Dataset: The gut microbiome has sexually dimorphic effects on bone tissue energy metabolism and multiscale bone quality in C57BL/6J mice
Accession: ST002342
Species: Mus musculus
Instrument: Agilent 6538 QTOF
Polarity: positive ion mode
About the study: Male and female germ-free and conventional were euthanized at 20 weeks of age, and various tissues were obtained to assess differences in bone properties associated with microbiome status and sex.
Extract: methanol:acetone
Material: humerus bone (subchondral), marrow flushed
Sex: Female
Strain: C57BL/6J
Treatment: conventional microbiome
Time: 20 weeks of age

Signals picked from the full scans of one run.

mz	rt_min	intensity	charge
201.883	19.39	1.8e3	-
208.911	19.39	1.8e3	-
138.961	19.39	1.6e3	-
126.062	19.39	1.6e3	-
215.083	19.39	1.4e3	-
115.975	19.41	3.7e3	-
150.912	19.41	2.5e3	-
316.794	19.41	1.2e3	-
117.931	19.43	2.8e3	-
111.943	19.43	2.8e3	-
111.011	19.43	1.6e3	-
125.984	19.46	2.2e3	-
177.950	19.46	1.5e3	-
124.986	19.46	1.5e3	-
1243.957	19.48	2.6e3	-
208.906	19.48	2.4e3	-
142.970	19.48	2.3e3	-
158.972	19.50	3.0e3	-
139.959	19.50	1.3e3	-
130.978	19.55	2.3e3	-
143.995	19.55	1.6e3	-
138.961	19.57	1.6e3	-
110.067	19.57	1.4e3	-
301.134	19.59	1.9e3	-
196.962	19.62	1.5e3	-
230.884	19.64	5.5e3	-
193.923	19.64	4.3e3	-
126.961	19.64	2.3e3	-
220.932	19.68	1.8e3	-
294.896	19.68	1.6e3	-
142.945	19.71	2.1e3	-
130.962	19.71	1.7e3	-
156.957	19.73	1.6e3	-
266.954	19.73	1.4e3	-
210.906	19.73	1.1e3	-
191.938	19.75	2.0e3	-
240.953	19.75	2.0e3	-
128.960	19.75	2.0e3	-
100.074	19.78	2.1e3	-
214.915	19.80	4.0e3	-
174.143	19.80	2.5e3	-
285.276	19.80	2.2e3	-
126.965	19.80	1.9e3	-
110.970	19.80	1.7e3	-
1521.954	19.80	1.5e3	-
162.903	19.80	1.2e3	-
118.907	19.82	3.0e3	-
158.976	19.82	2.9e3	-
161.977	19.82	1.8e3	-
130.982	19.84	2.6e3	-
226.901	19.84	1.8e3	-
239.234	19.84	1.7e3	-
120.903	19.84	1.4e3	-
138.101	19.87	2.1e3	-
120.949	19.87	2.0e3	-
111.011	19.87	1.3e3	-
134.887	19.89	3.0e3	-
110.956	19.89	2.7e3	-
142.958	19.89	1.7e3	-
153.000	19.89	1.5e3	-
126.961	19.91	2.4e3	-
150.929	19.93	2.0e3	-
176.986	19.93	1.7e3	-
126.997	19.93	1.2e3	-
126.062	19.93	1.2e3	-
164.925	19.96	1.8e3	-
173.076	19.96	1.4e3	-
243.936	19.98	1.2e3	-
124.963	20.00	5.7e3	-
174.148	20.00	2.3e3	-
121.968	20.00	1.8e3	-
133.008	20.00	1.4e3	-
172.861	20.03	1.7e3	-
132.936	20.05	1.4e3	-
305.154	20.07	1.2e3	-
220.860	20.07	1.0e3	-
193.923	20.09	3.2e3	-
204.884	20.09	1.7e3	-
220.927	20.09	1.3e3	-
105.008	20.09	1.3e3	-
209.978	20.09	1.0e3	-
152.901	20.12	3.6e3	-
138.097	20.12	2.1e3	-
150.933	20.12	2.1e3	-
126.124	20.12	1.8e3	-
297.164	20.12	1.5e3	-
112.987	20.14	1.5e3	-
123.054	20.16	3.2e3	-
158.972	20.18	3.3e3	-
215.119	20.18	1.7e3	-
240.953	20.18	1.7e3	-
145.925	20.18	1.3e3	-
120.903	20.18	1.1e3	-
285.276	20.21	2.2e3	-
138.961	20.21	1.8e3	-
130.922	20.23	3.3e3	-
172.856	20.23	1.6e3	-
110.067	20.25	1.3e3	-
132.936	20.27	1.2e3	-
173.076	20.27	1.0e3	-
137.962	20.30	3.3e3	-
285.271	20.30	2.0e3	-
220.932	20.30	1.9e3	-
240.958	20.30	1.6e3	-
269.129	20.30	1.5e3	-
102.937	20.32	3.2e3	-
138.101	20.34	2.2e3	-
208.906	20.34	1.6e3	-
425.210	20.34	1.3e3	-
244.915	20.37	2.6e3	-
150.929	20.37	2.1e3	-
270.912	20.37	1.7e3	-
149.905	20.37	1.5e3	-
217.103	20.39	4.8e3	-
113.939	20.39	1.9e3	-
130.155	20.39	1.5e3	-
134.940	20.41	2.6e3	-
166.954	20.41	1.3e3	-
215.083	20.41	1.0e3	-
104.051	20.41	9.7e2	-
146.969	20.41	8.8e2	-
111.943	20.43	2.1e3	-
294.896	20.43	1.2e3	-
149.914	20.43	1.1e3	-
198.909	20.43	9.6e2	-
158.976	20.46	3.6e3	-
285.276	20.46	2.1e3	-
250.174	20.46	1.1e3	-
136.057	20.48	4.3e3	-
193.923	20.48	3.1e3	-
193.991	20.48	2.5e3	-
193.972	20.48	1.5e3	-
369.345	20.48	1.1e3	-
150.933	20.50	1.9e3	-
133.908	20.50	1.2e3	-
142.958	20.52	1.9e3	-
245.127	20.52	1.4e3	-
110.974	20.55	1.6e3	-
100.074	20.55	1.5e3	-
112.987	20.57	1.2e3	-
139.002	20.59	1.7e3	-
149.905	20.59	1.4e3	-
111.965	20.62	2.0e3	-
209.978	20.62	1.0e3	-
134.891	20.64	4.1e3	-
1221.976	20.64	2.3e3	-
130.978	20.64	1.8e3	-
116.947	20.64	1.3e3	-
109.099	20.64	1.3e3	-
114.088	20.64	1.3e3	-
138.097	20.66	2.4e3	-
110.970	20.66	1.4e3	-
243.936	20.66	1.3e3	-
133.008	20.66	1.2e3	-
277.210	20.66	1.2e3	-
193.928	20.68	3.2e3	-
195.909	20.68	2.6e3	-
220.932	20.68	2.0e3	-
201.883	20.71	2.2e3	-
110.067	20.71	1.5e3	-
130.962	20.71	1.4e3	-
231.905	20.71	1.1e3	-
111.940	20.77	2.4e3	-
128.960	20.77	2.1e3	-
132.936	20.77	1.8e3	-
132.063	20.77	1.7e3	-
153.000	20.77	1.6e3	-
110.974	20.80	1.6e3	-
270.912	20.80	1.3e3	-
160.982	20.80	1.2e3	-
236.851	20.80	9.1e2	-
126.965	20.82	2.1e3	-
112.987	20.82	1.7e3	-
176.986	20.84	1.9e3	-
135.001	20.84	1.7e3	-
140.981	20.84	1.5e3	-
111.943	20.89	2.4e3	-
126.124	20.89	1.6e3	-
220.875	20.89	1.2e3	-
215.083	20.91	2.0e3	-
123.027	20.91	1.2e3	-
441.294	20.91	8.8e2	-
134.988	20.93	1.8e3	-
1543.937	20.93	1.1e3	-
116.928	20.96	4.2e3	-
120.949	20.96	1.7e3	-
121.968	20.96	1.6e3	-
226.901	20.96	1.3e3	-
178.024	20.98	1.4e3	-
208.906	20.98	1.3e3	-
193.923	21.00	2.8e3	-
158.976	21.02	2.9e3	-
176.926	21.05	4.3e3	-
110.941	21.05	4.1e3	-
413.261	21.05	3.8e3	-
128.960	21.05	1.8e3	-
161.977	21.07	2.1e3	-
177.950	21.07	9.4e2	-
1221.975	21.09	2.1e3	-
305.148	21.09	1.5e3	-
150.912	21.09	1.5e3	-
126.961	21.11	1.8e3	-
110.970	21.11	1.5e3	-
220.927	21.11	1.3e3	-
243.936	21.11	1.2e3	-
108.077	21.11	1.1e3	-
293.202	21.11	9.5e2	-
353.263	21.14	3.2e3	-
113.939	21.14	1.2e3	-
130.978	21.16	1.7e3	-
128.069	21.16	1.7e3	-
245.127	21.16	1.5e3	-
102.053	21.18	4.0e3	-
102.951	21.18	2.4e3	-
301.134	21.18	2.1e3	-
110.945	21.18	1.8e3	-
217.097	21.21	5.0e3	-
132.063	21.21	2.2e3	-
257.242	21.23	4.9e3	-
149.042	21.23	2.1e3	-
137.106	21.23	1.0e3	-
277.210	21.25	1.5e3	-
110.974	21.25	1.3e3	-
146.077	21.27	2.9e3	-
110.056	21.27	1.6e3	-
425.210	21.27	1.6e3	-
245.133	21.27	1.4e3	-
172.093	21.27	1.1e3	-
285.271	21.30	4.3e3	1
120.078	21.30	1.3e3	-
295.188	21.30	1.2e3	-
291.187	21.30	1.1e3	-
120.968	21.32	3.3e3	-
158.972	21.32	2.2e3	-
160.982	21.32	1.0e3	-
323.221	21.32	9.8e2	-
267.261	21.34	1.5e3	-
245.127	21.34	1.3e3	-
381.291	21.36	2.0e3	-
114.088	21.36	1.1e3	-
126.965	21.39	1.7e3	-
214.915	21.39	1.7e3	-
120.964	21.41	1.8e3	-
172.093	21.46	1.7e3	-
212.140	21.46	1.3e3	-
223.088	21.48	1.2e3	-
321.236	21.48	1.1e3	-
162.123	21.48	9.5e2	-
132.099	21.52	1.6e3	-
126.961	21.55	1.8e3	-
100.074	21.57	1.6e3	-
441.294	21.57	7.7e2	-
243.888	21.59	2.0e3	-
128.960	21.59	9.7e2	-
262.918	21.59	8.0e2	-
217.103	21.64	5.9e3	-
144.062	21.64	1.5e3	-
285.271	21.66	2.2e3	-
109.099	21.66	8.8e2	-
250.174	21.68	1.4e3	-
133.928	21.71	1.1e3	-
114.955	21.71	9.3e2	-
335.879	21.73	1.3e3	-
123.054	21.73	1.3e3	-
1559.915	21.73	1.1e3	-
126.961	21.75	1.8e3	-
118.907	21.75	8.8e2	-
331.204	21.80	1.1e3	-
124.036	21.80	9.4e2	-
308.853	21.89	3.2e3	-
198.121	21.89	1.4e3	-
285.276	21.91	1.7e3	-
116.106	21.91	1.3e3	-
392.833	21.91	1.1e3	-
222.885	21.93	1.3e3	-
267.119	21.93	1.3e3	-
254.821	21.95	1.4e3	-
334.879	22.00	2.1e3	-
252.893	22.00	1.6e3	-
681.695	22.00	1.4e3	-
419.855	22.00	1.2e3	-
281.839	22.02	4.0e3	-
249.904	22.02	2.7e3	-
225.875	22.02	2.5e3	-
511.743	22.02	1.7e3	-
536.769	22.02	1.6e3	-
366.816	22.02	1.5e3	-
480.811	22.02	1.5e3	-
708.717	22.02	1.4e3	-
151.117	22.02	1.3e3	-
739.656	22.02	1.0e3	-
192.941	22.05	4.2e3	-
283.833	22.05	3.0e3	-
142.945	22.05	2.3e3	-
451.788	22.05	2.3e3	-
453.786	22.05	1.8e3	-
621.746	22.05	1.8e3	-
308.859	22.07	5.7e3	-
250.900	22.07	5.0e3	-
335.879	22.07	4.1e3	-
310.855	22.07	3.7e3	-
277.917	22.07	3.5e3	-
393.833	22.07	3.2e3	-
223.878	22.07	2.8e3	-
362.897	22.07	2.4e3	-
505.829	22.07	2.3e3	-
386.873	22.07	1.5e3	-
426.767	22.07	1.4e3	-
447.872	22.07	1.3e3	-
335.872	22.09	4.7e3	-
563.787	22.09	2.3e3	-
297.164	22.09	2.0e3	-
478.807	22.09	1.9e3	-
596.724	22.09	1.9e3	-
172.089	22.09	1.8e3	-
395.830	22.09	1.6e3	-
623.742	22.09	1.5e3	-
538.769	22.09	1.4e3	-
509.747	22.09	1.2e3	-
165.922	22.11	4.3e3	-
420.853	22.11	3.0e3	-
158.066	22.11	2.3e3	-
124.827	22.14	1.0e3	-
124.384	22.16	3.8e3	-
158.070	22.16	2.8e3	-
226.152	22.16	2.5e3	-
267.113	22.16	1.6e3	-
208.886	22.16	1.2e3	-
124.520	22.18	2.6e3	-
231.053	22.18	1.8e3	-
124.602	22.18	1.8e3	-
189.134	22.20	1.6e3	-
124.730	22.20	1.6e3	-
124.687	22.20	1.5e3	-
114.088	22.20	1.4e3	-
167.134	22.23	3.6e3	-
124.699	22.23	1.3e3	-
138.167	22.25	3.0e3	-
133.072	22.25	2.5e3	-
173.076	22.25	1.4e3	-
245.133	22.27	4.1e3	-
174.143	22.27	3.7e3	-
233.906	22.27	3.3e3	-
153.116	22.27	3.2e3	-
262.129	22.27	2.7e3	-
319.145	22.27	2.0e3	-
437.190	22.30	4.9e3	-
175.118	22.30	2.9e3	-
161.106	22.30	2.8e3	-
215.083	22.30	2.3e3	-
215.119	22.32	4.4e3	-
206.890	22.32	3.8e3	-
208.886	22.32	2.5e3	-
148.089	22.32	2.4e3	-
175.952	22.32	2.3e3	-
259.108	22.36	2.6e3	-
295.087	22.36	2.3e3	-
342.862	22.36	2.0e3	-
217.077	22.36	1.9e3	-
151.121	22.39	3.3e3	-
311.923	22.39	2.3e3	-
338.337	22.39	2.0e3	-
133.956	22.41	2.1e3	-
404.905	22.43	4.0e3	-
162.996	22.43	3.0e3	-
259.114	22.43	2.8e3	-
175.030	22.45	2.7e3	-
369.880	22.45	2.1e3	-
354.892	22.45	2.0e3	-
284.907	22.48	3.5e3	-
379.913	22.48	2.4e3	-
551.624	22.48	2.0e3	-
124.458	22.48	1.7e3	-
104.958	22.50	3.6e3	-
505.852	22.50	2.5e3	-
282.277	22.50	2.4e3	-
573.840	22.50	2.4e3	-
146.978	22.50	2.3e3	-
437.867	22.52	3.0e3	-
332.325	22.52	2.7e3	-
404.912	22.55	4.6e3	-
161.101	22.55	2.6e3	-
777.808	22.55	2.5e3	-
252.871	22.55	2.2e3	-
124.311	22.57	2.7e3	-
641.833	22.59	2.7e3	-
777.799	22.59	2.6e3	-
437.183	22.61	3.1e3	-
709.810	22.61	2.7e3	-
682.794	22.61	2.7e3	-
705.573	22.64	3.0e3	-
331.204	22.64	2.5e3	-
213.144	22.64	2.5e3	-
651.855	22.64	2.3e3	-
913.777	22.66	2.1e3	-
134.016	22.68	2.6e3	-
389.243	22.68	2.2e3	-
146.978	22.70	2.9e3	-
550.620	22.73	4.8e3	-
530.847	22.73	3.0e3	-
